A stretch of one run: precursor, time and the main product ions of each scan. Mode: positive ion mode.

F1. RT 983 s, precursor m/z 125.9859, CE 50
m/e,I(rel) %
41.0535,45
49.0019,32
84.9595,67
108.0446,100

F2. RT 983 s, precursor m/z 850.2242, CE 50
m/e,I(rel) %
767.4294,100

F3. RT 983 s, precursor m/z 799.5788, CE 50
m/e,I(rel) %
654.3604,65
694.3897,50
759.1648,33
767.4486,100
772.4139,37
796.7428,47

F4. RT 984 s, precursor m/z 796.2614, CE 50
m/e,I(rel) %
465.2409,73
654.3600,98
767.4407,100

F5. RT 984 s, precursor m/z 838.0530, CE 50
m/e,I(rel) %
110.0714,100
128.8706,29
129.1029,32
166.0650,35
661.4327,33

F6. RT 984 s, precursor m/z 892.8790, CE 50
m/e,I(rel) %
481.2237,66
536.3069,63
553.3047,83
554.2723,69
628.3101,70
635.0629,68
654.3569,100
749.4489,92
767.4484,91
872.4821,91

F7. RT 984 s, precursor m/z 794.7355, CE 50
m/e,I(rel) %
84.0807,59
99.9676,47
110.0715,100
228.9135,47

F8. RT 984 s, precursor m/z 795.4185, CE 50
m/e,I(rel) %
84.0805,100
110.0713,97
256.7819,42
659.7303,50
727.5516,58

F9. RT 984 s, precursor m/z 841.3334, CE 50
m/e,I(rel) %
467.1891,37
524.2480,29
538.2287,24
546.2639,23
553.3123,46
637.3321,25
654.3569,77
655.3584,35
656.3696,23
749.4418,27
767.4411,100
768.4529,39
772.4210,36
820.4813,29

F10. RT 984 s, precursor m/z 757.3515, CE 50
m/e,I(rel) %
453.2081,24
467.1892,45
467.2697,22
553.3089,48
564.2722,22
637.3367,42
654.3608,100
693.3745,37
742.4031,25
749.4523,38
750.4265,27
751.4203,28

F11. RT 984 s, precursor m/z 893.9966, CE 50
m/e,I(rel) %
654.3571,100
742.4160,57
767.4420,90
768.4481,67
777.4214,49
866.5147,60

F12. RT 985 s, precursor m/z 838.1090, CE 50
m/e,I(rel) %
91.5751,36
99.3346,39
110.0716,100
129.1027,42
228.4343,58
367.1935,38

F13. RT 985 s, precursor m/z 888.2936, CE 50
m/e,I(rel) %
110.0714,100
120.0808,51
129.1026,51
136.0753,27

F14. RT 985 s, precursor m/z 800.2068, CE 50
m/e,I(rel) %
767.4432,100

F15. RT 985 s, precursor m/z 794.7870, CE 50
m/e,I(rel) %
110.0716,100
129.1027,46
249.0736,52
347.7806,48
554.6936,59

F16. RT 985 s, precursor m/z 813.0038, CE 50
m/e,I(rel) %
654.3591,100
668.3167,97

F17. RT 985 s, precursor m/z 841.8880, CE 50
m/e,I(rel) %
400.1622,26
466.2805,29
467.1846,30
538.2260,26
553.3079,51
554.3064,36
637.3302,41
654.3586,100
655.3611,42
749.4482,28
767.4424,89
768.4448,52
772.9277,24
820.4816,38

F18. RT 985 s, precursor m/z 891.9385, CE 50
m/e,I(rel) %
400.1619,61
497.2133,48
553.3096,46
593.3005,34
654.3612,100
655.3763,42
678.3464,44
764.3849,46
767.4475,84
772.4211,41
772.9303,37
870.4791,58
889.6519,49

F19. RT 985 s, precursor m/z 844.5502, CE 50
m/e,I(rel) %
767.4366,100
825.7199,68

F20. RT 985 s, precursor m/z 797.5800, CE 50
m/e,I(rel) %
466.2811,25
467.1887,46
524.2469,26
538.2254,34
553.3149,44
554.3026,32
637.3336,30
654.3557,100
655.3678,40
749.4372,31
767.4381,94
768.4536,37
772.4235,26
795.3826,26

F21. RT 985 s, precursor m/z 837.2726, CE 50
m/e,I(rel) %
109.0724,17
110.0713,100
129.1023,19
458.6941,19

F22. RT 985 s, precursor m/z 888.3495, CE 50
m/e,I(rel) %
110.0711,100
120.0810,38
129.1021,25
683.3348,17

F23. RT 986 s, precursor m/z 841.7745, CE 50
m/e,I(rel) %
400.1649,31
467.1902,40
497.2134,27
538.2258,27
553.3094,52
637.3359,34
654.3569,100
655.3633,37
749.4448,37
767.4414,89
768.4466,39
772.4288,44
773.4252,30
820.4807,37

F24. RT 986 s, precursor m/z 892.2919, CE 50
m/e,I(rel) %
524.2446,30
553.3032,43
637.3254,34
650.1484,39
654.3620,100
737.4053,44
767.4402,75
772.4232,63
806.4114,38

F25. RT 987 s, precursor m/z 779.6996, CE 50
m/e,I(rel) %
588.1811,100

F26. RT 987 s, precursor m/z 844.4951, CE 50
m/e,I(rel) %
654.3591,82
663.3564,47
767.4361,100

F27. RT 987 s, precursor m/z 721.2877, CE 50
m/e,I(rel) %
484.2784,100

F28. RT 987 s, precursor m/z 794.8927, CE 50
m/e,I(rel) %
84.0807,82
86.0967,73
110.0719,100
133.6141,51
228.4142,58

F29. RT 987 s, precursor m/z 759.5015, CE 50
m/e,I(rel) %
427.7426,69
756.0945,100

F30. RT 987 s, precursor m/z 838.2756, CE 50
m/e,I(rel) %
110.0715,100
120.0803,33
129.1020,39
130.8696,30
136.0762,27
353.7552,30
373.7145,25
510.5137,36

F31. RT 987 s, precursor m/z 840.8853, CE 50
m/e,I(rel) %
400.1613,27
467.1898,42
524.2518,31
553.3091,55
621.3483,28
637.3295,33
654.3568,98
749.4430,32
767.4421,100
768.4433,42
772.4261,30
772.9246,28
813.4263,27
820.4880,35

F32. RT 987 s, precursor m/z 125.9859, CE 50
m/e,I(rel) %
74.0665,59
84.9597,68
108.0449,100

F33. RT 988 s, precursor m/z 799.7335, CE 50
m/e,I(rel) %
495.2507,68
538.2233,64
654.3560,85
767.4510,100
797.7894,65

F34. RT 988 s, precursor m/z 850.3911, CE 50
m/e,I(rel) %
544.1295,91
556.6652,89
654.3582,100

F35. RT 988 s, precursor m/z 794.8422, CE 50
m/e,I(rel) %
1065.2483,81
1592.8120,78
1625.5945,81
1745.0935,81
3469.3521,95
3604.4658,100

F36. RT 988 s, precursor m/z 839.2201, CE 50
m/e,I(rel) %
110.0713,100
120.0807,45
129.1024,43
195.1276,30
283.2824,34

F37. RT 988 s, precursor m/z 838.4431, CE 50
m/e,I(rel) %
110.0716,100
230.7924,34
299.7843,32
501.1074,35

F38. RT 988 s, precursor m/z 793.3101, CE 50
m/e,I(rel) %
370.9724,89
391.3451,100
638.2174,90
786.6000,93

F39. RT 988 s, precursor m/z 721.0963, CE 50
m/e,I(rel) %
514.9595,100

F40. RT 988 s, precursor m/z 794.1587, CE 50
m/e,I(rel) %
93.9955,54
110.0715,100
175.1732,56
206.8461,58
230.2423,61
271.9175,54
328.0340,54
332.6975,54
510.8907,54

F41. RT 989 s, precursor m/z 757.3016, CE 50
m/e,I(rel) %
429.3073,50
628.4155,61
654.3601,100

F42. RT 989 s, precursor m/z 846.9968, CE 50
m/e,I(rel) %
429.6943,91
500.0070,76
781.4301,100

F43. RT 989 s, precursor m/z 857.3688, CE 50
m/e,I(rel) %
902.4113,61
2030.5476,68
5213.6016,100

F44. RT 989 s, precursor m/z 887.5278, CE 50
m/e,I(rel) %
935.3595,82
999.3912,84
5637.5283,100

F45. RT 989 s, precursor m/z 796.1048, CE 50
m/e,I(rel) %
495.0815,100
526.8030,98
666.8984,97

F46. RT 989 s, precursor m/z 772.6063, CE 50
m/e,I(rel) %
84.0809,55
94.0717,35
110.0715,100
127.0448,33
377.0825,34
409.3604,34
497.3843,38

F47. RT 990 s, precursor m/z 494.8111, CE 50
m/e,I(rel) %
69.0487,96
72.0267,100
262.8915,85
306.9177,95

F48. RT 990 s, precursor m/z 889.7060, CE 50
m/e,I(rel) %
612.3817,72
654.3495,100
767.4431,79

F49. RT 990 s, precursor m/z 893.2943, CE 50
m/e,I(rel) %
535.7993,43
637.3363,50
654.3615,81
721.3889,47
767.4418,100
859.3326,47
866.4979,63

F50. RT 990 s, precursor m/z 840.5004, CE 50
m/e,I(rel) %
400.1627,28
408.1832,29
441.1917,27
497.2166,28
524.2489,33
553.3091,34
607.3557,26
637.3401,38
654.3608,100
655.3561,28
767.4442,73
768.4344,40
773.4317,27
837.7238,40

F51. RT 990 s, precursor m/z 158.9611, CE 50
m/e,I(rel) %
131.1177,100

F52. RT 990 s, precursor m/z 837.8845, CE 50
m/e,I(rel) %
99.8865,32
110.0714,100
230.8512,32
320.3967,41
330.2751,34

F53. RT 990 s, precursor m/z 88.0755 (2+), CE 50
m/e,I(rel) %
43.0179,33
53.6703,11
54.7606,13
70.0653,58
88.0756,100
119.6258,14

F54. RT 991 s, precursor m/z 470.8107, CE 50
m/e,I(rel) %
55.2602,65
57.3003,60
71.3188,56
82.9946,71
104.7376,57
178.1197,59
228.4179,100

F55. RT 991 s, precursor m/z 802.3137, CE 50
m/e,I(rel) %
455.3721,100

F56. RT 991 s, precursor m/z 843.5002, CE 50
m/e,I(rel) %
486.5719,37
654.3567,100
671.3621,46
699.4003,44
767.4431,68
772.4260,61
801.4225,51

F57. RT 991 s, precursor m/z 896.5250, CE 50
m/e,I(rel) %
418.6594,70
654.3641,100
655.3638,96

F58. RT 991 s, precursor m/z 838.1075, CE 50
m/e,I(rel) %
95.9200,37
110.0707,100
120.0814,42
129.1027,62
218.8405,46
260.1304,40
319.3725,41

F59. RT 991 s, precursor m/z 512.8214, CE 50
m/e,I(rel) %
59.0224,76
89.0603,100
387.2903,82
417.0095,84

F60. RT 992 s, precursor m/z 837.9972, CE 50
m/e,I(rel) %
528.1120,100

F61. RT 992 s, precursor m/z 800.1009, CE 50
m/e,I(rel) %
799.6777,80
800.0613,100

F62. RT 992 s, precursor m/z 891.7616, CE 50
m/e,I(rel) %
462.7456,33
553.3065,57
595.3649,37
635.3530,42
654.3552,83
655.3737,47
749.4495,56
767.4471,100
768.4496,78
773.1912,44
806.4670,39
820.4836,59
840.4255,59
889.0655,47

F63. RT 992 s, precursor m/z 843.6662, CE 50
m/e,I(rel) %
467.1951,51
546.2530,46
654.3617,100
655.3524,44
656.3646,55
749.4379,70
767.4453,82
820.4976,65

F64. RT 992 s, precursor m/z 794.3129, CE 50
m/e,I(rel) %
86.0967,73
110.0710,100
143.0680,55
289.8105,56

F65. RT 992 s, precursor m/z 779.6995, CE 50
m/e,I(rel) %
762.9151,100

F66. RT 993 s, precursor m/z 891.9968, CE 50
m/e,I(rel) %
536.2727,34
654.3641,75
699.3996,34
767.4396,100
768.4557,59
772.9290,53
821.4810,46

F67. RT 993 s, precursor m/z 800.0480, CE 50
m/e,I(rel) %
407.2887,67
579.3237,64
654.3572,100

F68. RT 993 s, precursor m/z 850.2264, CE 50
m/e,I(rel) %
470.8910,61
479.6975,71
568.9883,55
591.3391,65
767.4357,71
847.6244,100

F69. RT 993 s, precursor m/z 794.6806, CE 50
m/e,I(rel) %
84.0807,100
94.4085,60
95.4953,50
98.8273,57
164.3881,60
230.3089,54
247.3697,47
280.1728,56

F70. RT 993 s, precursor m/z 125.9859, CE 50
m/e,I(rel) %
42.4953,40
46.5465,47
60.2288,46
79.2457,41
84.9599,86
98.8037,42
108.0449,100
119.9481,49

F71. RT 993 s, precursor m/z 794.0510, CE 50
m/e,I(rel) %
110.0712,99
198.8507,82
337.9585,77
569.7756,84
583.6382,100
641.2252,75

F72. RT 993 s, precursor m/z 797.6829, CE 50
m/e,I(rel) %
467.1879,54
524.2473,50
538.2305,50
553.3116,83
621.3453,39
637.3264,47
654.3594,100
655.3572,54
693.3802,52
749.4359,34
750.4285,32
767.4423,97
768.4503,44
791.4119,42

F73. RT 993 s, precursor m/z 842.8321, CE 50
m/e,I(rel) %
553.3079,60
554.2812,51
654.3562,100
656.3696,59
767.4420,71
772.9077,50
820.4770,61

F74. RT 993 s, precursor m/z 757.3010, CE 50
m/e,I(rel) %
400.1637,36
524.2515,29
553.3118,46
566.3054,24
599.3510,26
600.2954,24
637.3198,44
654.3549,100
655.3655,47
676.3859,27
749.4544,30

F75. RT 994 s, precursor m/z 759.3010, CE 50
m/e,I(rel) %
411.2428,100

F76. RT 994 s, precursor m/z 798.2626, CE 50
m/e,I(rel) %
553.3099,100
579.3756,39
630.3486,39
654.3664,77
767.4411,70

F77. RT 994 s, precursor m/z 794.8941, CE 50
m/e,I(rel) %
84.0805,70
110.0711,100
166.9570,81
413.0385,71
506.2642,69
615.7222,85
746.3309,70

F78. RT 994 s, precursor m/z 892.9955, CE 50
m/e,I(rel) %
553.3055,75
654.3539,92
726.3870,68
749.4210,58
767.4437,100
768.4438,93
790.4288,54
841.4525,61

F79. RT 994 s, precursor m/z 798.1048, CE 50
m/e,I(rel) %
538.2184,86
654.3690,88
767.4480,77
798.1003,100

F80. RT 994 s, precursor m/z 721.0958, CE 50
m/e,I(rel) %
654.3591,100

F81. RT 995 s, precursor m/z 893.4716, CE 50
m/e,I(rel) %
627.9949,38
637.3455,33
654.3597,100
767.4513,97
772.4312,56
891.0751,38

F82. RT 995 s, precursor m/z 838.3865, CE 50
m/e,I(rel) %
110.0713,100
114.0173,28
120.0810,50
129.1022,47
136.0757,38

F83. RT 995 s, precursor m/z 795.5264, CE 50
m/e,I(rel) %
84.0806,51
86.0963,46
110.0714,100
221.5990,25
228.4268,33
279.6161,24

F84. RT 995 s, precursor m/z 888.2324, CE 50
m/e,I(rel) %
1664.0372,96
3337.9446,100

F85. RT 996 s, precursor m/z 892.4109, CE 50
m/e,I(rel) %
400.1654,42
497.2169,50
553.3159,45
654.3573,100
767.4412,68
772.4208,79
795.4116,46
808.4724,44
840.4498,60
885.0970,48

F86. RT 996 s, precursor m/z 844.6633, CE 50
m/e,I(rel) %
509.2856,57
553.3080,58
714.9304,63
742.4022,74
768.4441,77
772.9346,71
844.6705,100

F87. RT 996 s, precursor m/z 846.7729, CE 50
m/e,I(rel) %
400.6218,96
480.0090,88
482.5607,83
487.3840,80
498.0301,91
525.0975,88
587.5112,74
587.7899,90
633.8492,78
654.3622,88
723.0695,77
762.4236,100
767.4595,87
794.0905,78

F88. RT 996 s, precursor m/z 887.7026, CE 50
m/e,I(rel) %
94.1585,24
109.2337,24
110.0712,100
120.0809,36
129.1019,41

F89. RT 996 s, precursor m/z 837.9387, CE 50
m/e,I(rel) %
90.6228,27
110.0714,100
139.1396,26
189.5014,28
228.4361,31
251.3685,27

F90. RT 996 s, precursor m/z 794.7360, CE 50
m/e,I(rel) %
1468.4440,75
1552.3191,80
1977.4646,100

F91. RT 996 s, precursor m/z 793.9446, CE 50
m/e,I(rel) %
84.0806,84
86.0970,73
99.9620,63
110.0713,100
121.9925,55
179.9711,61
383.7495,72

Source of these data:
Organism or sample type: Homo sapiens (uninfected)
MS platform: Thermo Orbitrap Exploris 240
This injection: material: red blood cells; dose: 41 µM; health: uninfected; time: 8 h; chromatography: HILIC; Atlantis Premier BEH Z-HILIC (100 x 2.1mm, 1.7um)
Study: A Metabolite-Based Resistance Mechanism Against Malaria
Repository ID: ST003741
